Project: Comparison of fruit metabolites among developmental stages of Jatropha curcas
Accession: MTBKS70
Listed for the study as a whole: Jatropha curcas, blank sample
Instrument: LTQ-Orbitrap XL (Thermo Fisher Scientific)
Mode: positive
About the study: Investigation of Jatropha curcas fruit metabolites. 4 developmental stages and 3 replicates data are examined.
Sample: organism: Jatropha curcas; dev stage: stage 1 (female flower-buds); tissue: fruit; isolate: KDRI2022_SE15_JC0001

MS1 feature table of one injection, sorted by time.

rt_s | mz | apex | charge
838 | 370.368 | 9.1e4 | -
840 | 418.170 | 2.2e5 | 1
840 | 304.150 | 1.4e5 | 1
842 | 177.034 | 4.4e5 | -
842 | 171.149 | 4.2e5 | -
842 | 332.181 | 1.3e5 | -
842 | 220.118 | 9.7e4 | -
844 | 145.086 | 6.5e5 | 1
844 | 342.176 | 4.6e5 | 1
844 | 297.108 | 4.3e5 | 1
844 | 349.107 | 2.4e5 | -
844 | 276.155 | 2.4e5 | -
844 | 347.131 | 1.5e5 | -
844 | 395.112 | 1.3e5 | -
844 | 312.129 | 1.3e5 | -
844 | 182.052 | 1.2e5 | -
844 | 101.060 | 1.2e5 | -
844 | 493.155 | 1.1e5 | -
844 | 568.137 | 9.7e4 | -
844 | 127.075 | 9.0e4 | -
846 | 376.171 | 2.0e5 | -
846 | 390.187 | 1.8e5 | -
846 | 303.166 | 9.6e4 | -
848 | 318.166 | 2.1e5 | 1
848 | 329.127 | 1.9e5 | -
848 | 216.159 | 9.7e4 | -
850 | 415.045 | 2.7e5 | 1
850 | 245.065 | 2.7e5 | 1
850 | 281.113 | 1.6e5 | -
850 | 227.055 | 1.2e5 | -
850 | 262.092 | 1.1e5 | -
850 | 221.536 | 8.2e4 | -
852 | 706.182 | 3.1e5 | 1
852 | 149.060 | 2.5e5 | -
852 | 467.082 | 2.1e5 | 1
852 | 153.018 | 1.9e5 | -
852 | 153.017 | 1.7e5 | -
852 | 456.071 | 1.4e5 | 1
852 | 311.123 | 1.3e5 | -
852 | 212.531 | 1.3e5 | -
852 | 364.055 | 1.2e5 | -
852 | 982.452 | 1.1e5 | 2
852 | 713.114 | 9.5e4 | -
852 | 209.044 | 8.6e4 | -
852 | 233.044 | 8.6e4 | -
852 | 332.589 | 8.5e4 | -
852 | 367.063 | 8.4e4 | -
853 | 664.171 | 2.2e5 | 1
855 | 446.129 | 3.2e5 | 1
855 | 138.112 | 2.9e5 | -
855 | 103.075 | 2.4e5 | -
855 | 260.160 | 1.9e5 | -
855 | 540.192 | 1.9e5 | -
855 | 288.192 | 1.7e5 | -
855 | 166.144 | 1.5e5 | -
855 | 143.068 | 1.4e5 | -
857 | 1061.256 | 2.3e5 | 1
857 | 296.824 | 1.9e5 | 3
857 | 709.082 | 9.8e4 | -
857 | 389.203 | 8.2e4 | -
859 | 290.171 | 2.6e5 | 1
859 | 246.097 | 2.5e5 | 1
859 | 317.182 | 2.1e5 | -
859 | 246.145 | 2.0e5 | -
859 | 345.144 | 2.0e5 | -
859 | 173.076 | 1.9e5 | -
859 | 182.081 | 1.7e5 | -
859 | 1123.677 | 1.3e5 | 1
859 | 376.171 | 1.0e5 | -
861 | 406.035 | 7.7e5 | 1
861 | 282.019 | 6.9e5 | 1
861 | 181.073 | 5.6e5 | 2
861 | 367.150 | 5.2e5 | 1
861 | 425.066 | 4.6e5 | 1
861 | 301.050 | 2.7e5 | 1
861 | 535.030 | 2.6e5 | -
861 | 348.176 | 2.6e5 | -
861 | 422.159 | 1.8e5 | 1
861 | 383.019 | 1.8e5 | -
861 | 361.139 | 1.7e5 | -
861 | 171.029 | 1.4e5 | -
861 | 158.070 | 1.2e5 | -
861 | 186.076 | 1.2e5 | -
861 | 304.186 | 1.0e5 | -
863 | 413.165 | 8.3e5 | 1
863 | 1013.271 | 5.1e5 | 1
863 | 430.191 | 3.7e5 | 1
863 | 327.064 | 1.7e5 | -
863 | 435.147 | 1.4e5 | -
863 | 320.181 | 1.4e5 | -
863 | 347.192 | 1.3e5 | -
863 | 395.154 | 1.1e5 | -
863 | 375.187 | 9.7e4 | -
865 | 121.122 | 8.1e5 | -
865 | 219.134 | 5.5e5 | -
865 | 243.181 | 1.4e5 | -
865 | 541.281 | 1.2e5 | -
865 | 436.009 | 9.9e4 | -
867 | 483.113 | 5.4e5 | 1
867 | 159.065 | 2.4e5 | -
